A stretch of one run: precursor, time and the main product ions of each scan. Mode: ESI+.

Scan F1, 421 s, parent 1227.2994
strong (>30%): 1227.300
medium (5-30%): 226.952
weak (<5%): 1212.272 964.427 719.210 430.914 362.926 306.809 288.007 265.963 220.201 158.964 129.988 90.977

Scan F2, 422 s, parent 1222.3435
strong (>30%): 361.027 360.029 359.028 357.068 356.070 355.070 301.059 300.062 299.061 286.010 285.009 225.043 167.055 91.058

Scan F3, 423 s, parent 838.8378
strong (>30%): 226.951 158.964 90.977 74.097
medium (5-30%): 430.913 362.927 294.938
weak (<5%): 363.930 265.962 228.956 227.955 159.968 129.988 75.100

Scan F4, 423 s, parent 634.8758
strong (>30%): 226.951 158.964 90.977
medium (5-30%): 310.310 282.279 216.890 74.097
weak (<5%): 362.924 327.337 311.293 309.325 299.307 283.262 227.954

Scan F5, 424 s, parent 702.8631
strong (>30%): 226.951 158.964 90.977
medium (5-30%): 362.926
weak (<5%): 303.314 294.939 228.956 227.955 159.968 133.086 129.987 91.980 89.060 74.097

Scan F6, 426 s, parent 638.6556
strong (>30%): 310.310 282.278 74.097
medium (5-30%): 565.567 328.339 327.337 311.313 309.326 300.309 299.305 283.284 283.261 281.295 57.071

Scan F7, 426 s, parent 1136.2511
strong (>30%): 1136.251
medium (5-30%): 226.952 91.058
weak (<5%): 361.027 359.025 357.069 303.347 301.060 299.062 287.008 285.011 167.056 158.964 90.977

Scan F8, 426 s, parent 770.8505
strong (>30%): 226.951 158.964 90.977
medium (5-30%): 362.926 74.097
weak (<5%): 430.911 303.313 294.939 265.961 227.955 129.988 105.001 71.086 57.071

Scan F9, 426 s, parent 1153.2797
strong (>30%): 1153.280
weak (<5%): 357.069 303.328 301.060 299.063 287.009 286.010 285.010 226.952 225.043 158.964 128.138 91.058 90.977

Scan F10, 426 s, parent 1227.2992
strong (>30%): 1227.299
medium (5-30%): 226.951
weak (<5%): 430.914 362.928 361.025 307.064 306.846 306.810 303.316 299.062 265.963 220.190 158.964 90.977

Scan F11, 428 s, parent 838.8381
strong (>30%): 226.951 158.964 90.977 74.097
medium (5-30%): 362.926
weak (<5%): 430.913 303.323 294.939 265.963 228.956 227.956 159.967 129.987 75.100

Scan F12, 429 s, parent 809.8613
strong (>30%): 265.962 226.951 129.988 90.977 74.097
medium (5-30%): 218.863 197.975 158.964 62.982 57.071
weak (<5%): 401.938 266.964 75.100 60.045

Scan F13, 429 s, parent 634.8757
strong (>30%): 226.951 158.964 90.977
medium (5-30%): 310.310 282.279 74.097
weak (<5%): 362.927 311.294 283.263 281.294 227.954 216.903 216.876 159.968

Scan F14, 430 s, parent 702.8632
strong (>30%): 226.951 158.964 90.977
medium (5-30%): 362.926
weak (<5%): 303.342 294.938 228.956 227.956 159.968 133.086 129.988 91.980 89.060 74.097

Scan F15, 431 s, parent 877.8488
strong (>30%): 265.962 226.951 158.964 129.988 90.977 74.097
medium (5-30%): 401.940 362.925 333.951 303.328 294.941 266.964 197.975 62.982

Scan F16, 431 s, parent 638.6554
strong (>30%): 310.309 282.278 74.097
medium (5-30%): 565.569 328.340 327.337 311.313 309.326 300.309 299.305 283.284 283.261 281.295 57.071

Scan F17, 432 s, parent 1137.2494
strong (>30%): 1137.249
medium (5-30%): 226.952
weak (<5%): 955.509 843.395 753.965 357.072 284.830 265.963 158.964 129.989 91.058 90.977

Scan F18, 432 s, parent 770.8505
strong (>30%): 226.951 158.964 90.977
medium (5-30%): 362.926 74.097
weak (<5%): 303.321 294.938 228.955 227.955 159.968 129.988 105.001 71.086 57.071

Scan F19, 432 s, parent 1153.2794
strong (>30%): 1153.280
weak (<5%): 361.029 357.070 303.319 300.064 299.063 287.008 285.011 226.951 225.043 158.964 128.138 91.058 90.977

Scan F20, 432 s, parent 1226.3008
strong (>30%): 1226.301
medium (5-30%): 226.951
weak (<5%): 1211.272 430.916 362.929 361.030 357.069 303.331 301.060 287.008 286.011 158.964 91.058 90.977

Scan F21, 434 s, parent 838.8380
strong (>30%): 226.951 158.964 90.977 74.097
medium (5-30%): 430.913 362.926 294.939
weak (<5%): 363.929 265.962 228.956 227.954 75.100

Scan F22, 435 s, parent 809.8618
strong (>30%): 265.962 226.951 129.988 90.977 74.097
medium (5-30%): 197.975 158.964 62.982 57.071
weak (<5%): 401.934 362.926 266.966 75.100 60.045

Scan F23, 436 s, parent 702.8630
strong (>30%): 226.951 158.964 90.977
weak (<5%): 362.926 303.341 294.940 283.262 228.956 227.955 159.968 133.086 89.060 74.097 57.070

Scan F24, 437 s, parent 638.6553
strong (>30%): 310.309 282.278 74.097
medium (5-30%): 566.563 565.566 327.337 311.311 309.326 299.305 283.285 283.262 281.295 217.031 57.071

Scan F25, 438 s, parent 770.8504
strong (>30%): 226.951 158.964 90.977
medium (5-30%): 362.926 74.097
weak (<5%): 430.909 303.328 294.938 227.954 159.968 129.987 105.001 71.086 57.070

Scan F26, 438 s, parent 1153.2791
strong (>30%): 1153.279
weak (<5%): 357.070 356.072 355.072 303.324 301.059 299.062 285.010 226.952 167.056 158.964 128.138 91.058 90.977

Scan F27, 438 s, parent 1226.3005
strong (>30%): 1226.301
medium (5-30%): 226.951
weak (<5%): 362.928 362.027 357.068 355.071 287.006 285.011 265.963 220.190 167.056 158.964 91.058 90.977

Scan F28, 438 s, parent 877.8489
strong (>30%): 265.962 226.951 158.964 129.988 90.977 74.097
medium (5-30%): 401.935 362.924 294.938 224.286 197.975 62.982
weak (<5%): 266.966 75.100

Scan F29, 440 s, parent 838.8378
strong (>30%): 226.951 158.964 90.977 74.097
medium (5-30%): 430.913 362.926
weak (<5%): 303.350 294.938 228.957 227.955 129.988 75.100

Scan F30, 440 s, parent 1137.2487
strong (>30%): 1137.249
medium (5-30%): 226.952
weak (<5%): 1011.585 955.518 430.920 362.926 361.026 303.330 300.065 287.006 265.962 158.964 91.058 90.977

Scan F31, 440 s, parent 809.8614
strong (>30%): 265.962 226.951 129.988 90.977 74.097
medium (5-30%): 197.975 158.964 57.071
weak (<5%): 401.935 362.925 266.965 226.927 75.100 62.982

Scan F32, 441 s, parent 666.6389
strong (>30%): 311.293 310.310
medium (5-30%): 666.637 327.337 312.297 309.326 283.262 226.951 158.964 90.977 74.097 71.086 57.071
weak (<5%): 95.086

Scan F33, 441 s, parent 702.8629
strong (>30%): 226.951 158.964 90.977
weak (<5%): 362.926 294.937 228.956 227.955 159.968 133.086 129.988 89.060 74.097

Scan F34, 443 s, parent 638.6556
strong (>30%): 310.310 282.279 74.097
medium (5-30%): 565.568 328.339 327.337 311.310 311.294 309.326 299.306 283.285 283.262 281.295 57.071

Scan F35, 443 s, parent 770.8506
strong (>30%): 226.951 158.964 90.977
medium (5-30%): 362.926 74.097
weak (<5%): 303.335 294.939 228.956 227.955 159.968 105.001 83.086 71.086 57.071

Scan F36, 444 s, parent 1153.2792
strong (>30%): 1153.280
medium (5-30%): 226.952
weak (<5%): 361.030 355.070 303.345 301.061 300.065 299.061 287.009 285.008 167.056 128.138 91.058 90.977

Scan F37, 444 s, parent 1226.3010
strong (>30%): 1226.300
medium (5-30%): 226.951 158.964 90.977
weak (<5%): 1211.279 430.914 362.928 357.068 355.069 303.326 299.063 287.009 285.009 91.058

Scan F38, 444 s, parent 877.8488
strong (>30%): 265.962 226.951 158.964 129.988 90.977 74.097
medium (5-30%): 401.936 362.927 303.332 198.957 197.975 62.982
weak (<5%): 333.949 266.965

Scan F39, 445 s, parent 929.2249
strong (>30%): 929.225 74.097
medium (5-30%): 421.881 373.084 362.924 333.944 276.280 238.932 226.952 224.277 129.987 90.977

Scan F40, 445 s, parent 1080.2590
strong (>30%): 1080.261 265.962 226.951
medium (5-30%): 401.938 362.926 301.059 300.063 299.061 227.042 225.040 158.964 129.988 91.058 90.977

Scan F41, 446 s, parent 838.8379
strong (>30%): 226.951 158.964 90.977 74.097
medium (5-30%): 430.913 362.926 294.939
weak (<5%): 363.928 303.310 227.955 159.967 129.988 75.100

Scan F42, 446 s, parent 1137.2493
strong (>30%): 1137.250
medium (5-30%): 226.951
weak (<5%): 1020.268 955.526 754.765 430.914 301.060 265.962 216.923 167.055 158.964 129.988 91.058 90.977

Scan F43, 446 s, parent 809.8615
strong (>30%): 265.962 226.951 158.964 129.988 90.977 74.097
medium (5-30%): 197.974 57.071
weak (<5%): 401.933 362.925 333.950 226.928 224.282 62.982

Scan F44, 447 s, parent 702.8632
strong (>30%): 226.951 158.964 90.977
medium (5-30%): 362.926
weak (<5%): 303.312 294.938 228.956 227.955 159.967 133.086 129.988 91.980 89.060 74.097

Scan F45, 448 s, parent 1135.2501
strong (>30%): 1135.250
medium (5-30%): 361.023 357.068 301.060 299.062 287.007 286.009 285.009 226.951 91.058
weak (<5%): 355.071 303.336 225.043 167.055

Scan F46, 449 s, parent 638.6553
strong (>30%): 310.310 282.279 74.097
medium (5-30%): 565.565 328.339 327.337 311.313 311.294 309.326 299.305 284.266 283.258 281.296 57.071

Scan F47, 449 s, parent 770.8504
strong (>30%): 226.951 158.964 90.977
medium (5-30%): 362.927 74.097
weak (<5%): 430.914 303.334 294.938 228.956 227.955 129.987 105.001 71.086 57.071

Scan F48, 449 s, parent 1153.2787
strong (>30%): 1153.280
weak (<5%): 361.028 359.027 355.070 301.061 300.063 299.065 285.012 270.979 226.951 158.965 128.138 91.058 90.977

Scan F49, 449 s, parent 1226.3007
strong (>30%): 1226.301
medium (5-30%): 226.951 158.964
weak (<5%): 653.840 430.913 362.930 357.070 306.809 303.315 301.059 299.064 287.007 91.057 90.977

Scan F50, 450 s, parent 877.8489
strong (>30%): 265.962 226.951 158.964 129.988 90.977 74.097
medium (5-30%): 430.916 401.936 362.925 200.953 197.975 62.982
weak (<5%): 227.955 198.957

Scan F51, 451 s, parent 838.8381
strong (>30%): 226.951 158.964 90.977
medium (5-30%): 430.912 362.926 74.097
weak (<5%): 363.929 294.939 227.956 159.967 129.988

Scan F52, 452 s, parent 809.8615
strong (>30%): 265.962 226.952 158.964 129.988 90.977 74.097
medium (5-30%): 401.935 362.925 266.965 219.119 219.094 197.975 62.982 57.071

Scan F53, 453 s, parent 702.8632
strong (>30%): 226.951 158.964 90.977
weak (<5%): 362.926 294.939 228.956 227.955 159.967

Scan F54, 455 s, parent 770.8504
strong (>30%): 226.951 158.964 90.977
medium (5-30%): 362.926
weak (<5%): 430.915 303.345 294.940 228.956 227.955 216.923 159.967 80.948

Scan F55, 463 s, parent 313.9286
strong (>30%): 268.097
medium (5-30%): 286.107 269.101 268.128 263.865 236.874 235.870 218.868 209.891 207.876 191.881 149.060 74.097 51.941

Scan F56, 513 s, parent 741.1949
strong (>30%): 359.028 344.977 299.062 167.056 91.058 73.047
medium (5-30%): 360.029 301.061 300.062 285.009 239.095 225.043 224.260 149.045

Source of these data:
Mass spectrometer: Q Exactive HF
Preparation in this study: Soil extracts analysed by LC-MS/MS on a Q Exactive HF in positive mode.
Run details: run type: pooled QC
Dataset: Tuebingen Forest Soil Meta-Metabolome
